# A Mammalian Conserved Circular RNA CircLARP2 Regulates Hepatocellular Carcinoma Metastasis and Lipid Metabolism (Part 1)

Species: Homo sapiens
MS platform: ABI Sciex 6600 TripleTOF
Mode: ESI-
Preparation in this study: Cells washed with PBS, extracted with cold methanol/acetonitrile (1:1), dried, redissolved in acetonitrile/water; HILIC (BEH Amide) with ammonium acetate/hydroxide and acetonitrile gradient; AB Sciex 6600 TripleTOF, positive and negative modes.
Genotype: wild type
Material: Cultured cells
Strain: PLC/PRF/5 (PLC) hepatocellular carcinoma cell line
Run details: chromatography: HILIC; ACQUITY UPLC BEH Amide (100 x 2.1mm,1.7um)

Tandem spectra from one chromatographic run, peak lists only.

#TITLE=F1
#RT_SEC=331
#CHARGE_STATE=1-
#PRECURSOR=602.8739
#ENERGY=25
|MZ|Height|
|-----|-----|
|262.9375|999|
|301.9386|592|
|273.1308|569|
|172.9396|514|
|245.1764|514|
|174.9562|502|
|215.1844|466|
|80.0572|434|
END

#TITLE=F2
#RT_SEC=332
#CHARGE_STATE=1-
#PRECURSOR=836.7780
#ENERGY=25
|MZ|Height|
|-----|-----|
|215.2118|999|
|112.9850|620|
|301.9286|590|
|716.6636|584|
|673.6870|551|
|385.3235|517|
END

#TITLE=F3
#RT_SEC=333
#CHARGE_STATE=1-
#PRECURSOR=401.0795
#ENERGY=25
|MZ|Height|
|-----|-----|
|112.9850|999|
|331.1111|608|
|357.0905|312|
|264.9396|312|
|313.1015|261|
|301.9189|243|
|332.8656|161|
|248.9065|160|
|180.9730|160|
|333.0054|156|
|264.8765|146|
|80.0303|99|
END

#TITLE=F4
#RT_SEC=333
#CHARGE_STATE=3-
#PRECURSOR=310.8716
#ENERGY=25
|MZ|Height|
|-----|-----|
|174.9559|999|
|242.9442|98|
|146.9607|33|
|282.8801|21|
END

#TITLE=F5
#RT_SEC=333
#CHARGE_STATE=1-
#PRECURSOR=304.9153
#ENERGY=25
|MZ|Height|
|-----|-----|
|174.9560|999|
|146.9608|172|
|304.9153|36|
END

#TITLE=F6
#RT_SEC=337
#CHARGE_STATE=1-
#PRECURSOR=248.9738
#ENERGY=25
|MZ|Height|
|-----|-----|
|112.9850|999|
|248.9741|891|
|180.9119|105|
|180.9234|79|
|180.9734|28|
END

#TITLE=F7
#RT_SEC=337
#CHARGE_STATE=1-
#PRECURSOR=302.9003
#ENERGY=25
|MZ|Height|
|-----|-----|
|166.9237|999|
|174.9555|168|
|216.8702|115|
|105.1775|59|
END

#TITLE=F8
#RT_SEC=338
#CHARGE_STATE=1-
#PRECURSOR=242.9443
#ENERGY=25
|MZ|Height|
|-----|-----|
|174.9559|999|
|146.9608|263|
END

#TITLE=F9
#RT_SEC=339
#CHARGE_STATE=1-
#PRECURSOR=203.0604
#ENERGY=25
|MZ|Height|
|-----|-----|
|161.0129|999|
|203.0606|230|
|118.9655|111|
|114.9384|54|
|156.9992|47|
|158.9979|46|
END

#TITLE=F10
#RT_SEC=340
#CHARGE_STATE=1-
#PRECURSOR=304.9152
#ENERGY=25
|MZ|Height|
|-----|-----|
|174.9559|999|
|146.9609|171|
|304.9147|40|
END

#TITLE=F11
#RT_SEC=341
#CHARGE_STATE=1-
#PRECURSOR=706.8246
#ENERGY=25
|MZ|Height|
|-----|-----|
|434.8745|999|
|304.9151|880|
|112.9852|428|
|174.9569|216|
|405.6689|194|
|248.0809|186|
|472.9218|180|
|154.1307|170|
|116.8674|166|
END

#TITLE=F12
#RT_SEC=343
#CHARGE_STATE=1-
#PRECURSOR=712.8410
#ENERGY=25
|MZ|Height|
|-----|-----|
|304.9152|999|
|174.9564|229|
|301.9252|221|
|372.9024|212|
|112.9851|204|
|89.9568|93|
|145.8425|89|
|431.0702|87|
END

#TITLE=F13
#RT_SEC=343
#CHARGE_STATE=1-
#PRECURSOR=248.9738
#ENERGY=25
|MZ|Height|
|-----|-----|
|112.9850|999|
|248.9742|807|
|180.9122|132|
|180.9238|59|
|180.9726|29|
END

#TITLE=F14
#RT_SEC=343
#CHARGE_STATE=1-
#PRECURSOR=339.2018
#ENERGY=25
|MZ|Height|
|-----|-----|
|339.2013|999|
|301.9219|151|
|158.9285|127|
|288.9052|116|
|202.9651|104|
|203.9381|70|
|300.1183|70|
|202.9025|64|
|82.0028|62|
|186.9396|60|
|156.9984|60|
END

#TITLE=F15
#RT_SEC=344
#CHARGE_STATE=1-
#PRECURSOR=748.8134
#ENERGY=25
|MZ|Height|
|-----|-----|
|408.8735|999|
|476.8598|662|
|112.9856|555|
|301.9216|455|
|264.1258|357|
|217.9818|351|
|709.3713|318|
|113.0430|311|
END

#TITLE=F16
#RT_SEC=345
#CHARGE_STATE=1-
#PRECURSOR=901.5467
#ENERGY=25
|MZ|Height|
|-----|-----|
|901.5450|999|
|301.9222|401|
|810.7464|319|
|283.2646|294|
|697.8302|279|
|419.2624|277|
|241.0130|274|
|319.2296|274|
|886.0754|263|
|418.8764|222|
END

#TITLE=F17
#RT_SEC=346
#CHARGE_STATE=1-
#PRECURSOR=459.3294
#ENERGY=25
|MZ|Height|
|-----|-----|
|459.3286|999|
|301.9252|92|
|174.9564|84|
|254.9196|60|
|112.9853|43|
|251.9589|40|
|105.9905|40|
|100.0770|38|
END

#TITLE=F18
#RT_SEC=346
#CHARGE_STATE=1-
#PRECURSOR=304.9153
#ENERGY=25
|MZ|Height|
|-----|-----|
|174.9559|999|
|146.9608|187|
|304.9152|32|
END

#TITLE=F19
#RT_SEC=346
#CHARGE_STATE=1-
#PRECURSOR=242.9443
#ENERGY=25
|MZ|Height|
|-----|-----|
|174.9560|999|
|146.9608|271|
END

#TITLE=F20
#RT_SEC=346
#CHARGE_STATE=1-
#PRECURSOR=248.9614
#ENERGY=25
|MZ|Height|
|-----|-----|
|112.9850|999|
|180.9122|112|
|180.9238|72|
|180.9724|28|
END

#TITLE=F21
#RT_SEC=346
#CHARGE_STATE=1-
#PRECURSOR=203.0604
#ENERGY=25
|MZ|Height|
|-----|-----|
|161.0130|999|
|203.0604|224|
|118.9658|107|
|114.9380|68|
|156.9996|66|
|158.9975|53|
|184.9511|22|
|175.0652|21|
|146.9610|21|
|156.9561|21|
END

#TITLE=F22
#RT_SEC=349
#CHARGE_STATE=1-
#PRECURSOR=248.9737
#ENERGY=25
|MZ|Height|
|-----|-----|
|112.9849|999|
|248.9740|797|
|180.9122|115|
|180.9236|68|
|180.9730|33|
END

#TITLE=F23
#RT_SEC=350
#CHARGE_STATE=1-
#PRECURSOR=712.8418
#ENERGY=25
|MZ|Height|
|-----|-----|
|304.9156|999|
|174.9563|192|
|112.9851|190|
|372.9026|146|
|215.8339|120|
|301.9353|95|
|198.8654|91|
|399.1983|91|
|170.9933|81|
END

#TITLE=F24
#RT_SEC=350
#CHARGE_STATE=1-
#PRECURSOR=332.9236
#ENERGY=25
|MZ|Height|
|-----|-----|
|112.9849|999|
|265.1498|315|
|174.9554|111|
|129.0553|73|
|307.0197|67|
|196.8863|65|
|272.9790|56|
END

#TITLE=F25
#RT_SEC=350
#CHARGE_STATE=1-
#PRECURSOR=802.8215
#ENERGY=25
|MZ|Height|
|-----|-----|
|112.9850|999|
|217.9762|982|
|174.9561|966|
|579.5128|870|
|588.9092|799|
|347.8663|789|
|242.9436|768|
|676.2863|710|
|402.4786|702|
END

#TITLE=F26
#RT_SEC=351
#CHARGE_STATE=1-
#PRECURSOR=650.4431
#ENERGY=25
|MZ|Height|
|-----|-----|
|365.3432|999|
|242.9445|676|
|174.9565|485|
|590.4244|477|
|310.9326|258|
|301.9376|256|
|301.9005|250|
|117.8864|141|
|213.0615|137|
|395.7499|120|
|101.0143|118|
END

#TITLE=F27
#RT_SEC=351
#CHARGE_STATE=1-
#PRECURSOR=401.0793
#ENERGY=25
|MZ|Height|
|-----|-----|
|112.9849|999|
|331.1093|651|
|357.0923|371|
|180.9738|231|
|313.0998|224|
|264.8756|216|
|264.9366|156|
|333.0032|138|
|265.1509|128|
|277.7829|122|
|110.8666|121|
|148.9182|121|
|174.9562|118|
|110.8430|116|
END

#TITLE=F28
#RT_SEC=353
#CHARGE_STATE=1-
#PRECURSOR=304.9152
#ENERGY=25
|MZ|Height|
|-----|-----|
|174.9559|999|
|146.9608|159|
|304.9155|39|
END

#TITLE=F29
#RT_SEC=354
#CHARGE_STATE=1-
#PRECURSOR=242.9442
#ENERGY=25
|MZ|Height|
|-----|-----|
|174.9559|999|
|146.9608|269|
END

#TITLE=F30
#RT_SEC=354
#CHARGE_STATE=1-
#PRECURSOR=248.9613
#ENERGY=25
|MZ|Height|
|-----|-----|
|112.9849|999|
|180.9120|112|
|180.9236|59|
|180.9735|27|
|213.9017|20|
END

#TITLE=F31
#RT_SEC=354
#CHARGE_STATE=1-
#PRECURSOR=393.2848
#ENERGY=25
|MZ|Height|
|-----|-----|
|123.9982|999|
|325.1867|193|
|393.2879|153|
|301.9405|149|
|189.0097|113|
|301.9023|78|
|104.9541|77|
END

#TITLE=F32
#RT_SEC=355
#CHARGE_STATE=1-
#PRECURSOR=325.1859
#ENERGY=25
|MZ|Height|
|-----|-----|
|325.1842|999|
|189.0081|298|
|174.9563|106|
|146.9610|102|
|301.9067|98|
|301.9474|74|
|126.9046|62|
|279.8572|56|
|144.9039|50|
|188.9509|44|
|112.9363|38|
|264.1010|36|
END

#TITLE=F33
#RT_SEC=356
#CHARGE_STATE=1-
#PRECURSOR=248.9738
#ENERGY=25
|MZ|Height|
|-----|-----|
|112.9849|999|
|248.9740|761|
|180.9121|110|
|180.9236|50|
|180.9727|25|
END

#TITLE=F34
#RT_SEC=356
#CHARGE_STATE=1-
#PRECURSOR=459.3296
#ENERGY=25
|MZ|Height|
|-----|-----|
|459.3295|999|
|301.9412|105|
|254.9209|98|
|174.9562|95|
|301.9054|78|
|102.9560|63|
|319.9041|52|
|267.7505|44|
END

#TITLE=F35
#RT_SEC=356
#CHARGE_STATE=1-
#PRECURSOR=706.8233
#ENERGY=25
|MZ|Height|
|-----|-----|
|304.9154|999|
|434.8746|822|
|301.9168|381|
|112.9852|370|
|704.9142|246|
|164.1678|238|
|94.9716|214|
END

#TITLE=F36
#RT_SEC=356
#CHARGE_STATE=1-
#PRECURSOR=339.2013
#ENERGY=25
|MZ|Height|
|-----|-----|
|339.2013|999|
|213.8426|170|
|301.9271|154|
|202.9646|69|
|134.9756|60|
|215.7576|58|
|270.8930|56|
|254.9274|56|
|137.1823|55|
|206.2561|54|
|288.9049|53|
|89.8624|53|
|236.8092|50|
END

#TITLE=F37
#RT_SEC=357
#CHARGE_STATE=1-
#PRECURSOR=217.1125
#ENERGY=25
|MZ|Height|
|-----|-----|
|175.0650|999|
|146.9608|402|
|148.9491|309|
|148.9573|291|
|159.8601|229|
|217.1126|224|
|127.8696|223|
|133.0179|219|
|96.9593|157|
|87.0078|153|
|120.9539|133|
|170.8832|122|
|115.9203|115|
|200.8806|84|
END

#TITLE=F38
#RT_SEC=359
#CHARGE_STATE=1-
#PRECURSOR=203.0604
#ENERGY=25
|MZ|Height|
|-----|-----|
|161.0130|999|
|203.0606|184|
|114.9377|79|
|156.9992|74|
|118.9655|65|
|158.9980|55|
|175.0654|23|
END

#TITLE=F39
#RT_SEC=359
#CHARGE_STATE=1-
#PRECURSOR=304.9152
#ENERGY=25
|MZ|Height|
|-----|-----|
|174.9559|999|
|146.9608|187|
|304.9152|33|
END

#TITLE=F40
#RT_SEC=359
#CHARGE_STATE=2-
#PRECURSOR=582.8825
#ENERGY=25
|MZ|Height|
|-----|-----|
|242.9437|999|
|174.9566|655|
|310.9317|353|
|378.8591|196|
|216.3929|97|
|378.9217|92|
|183.1711|75|
|155.5370|72|
|584.9014|69|
|80.6240|64|
END
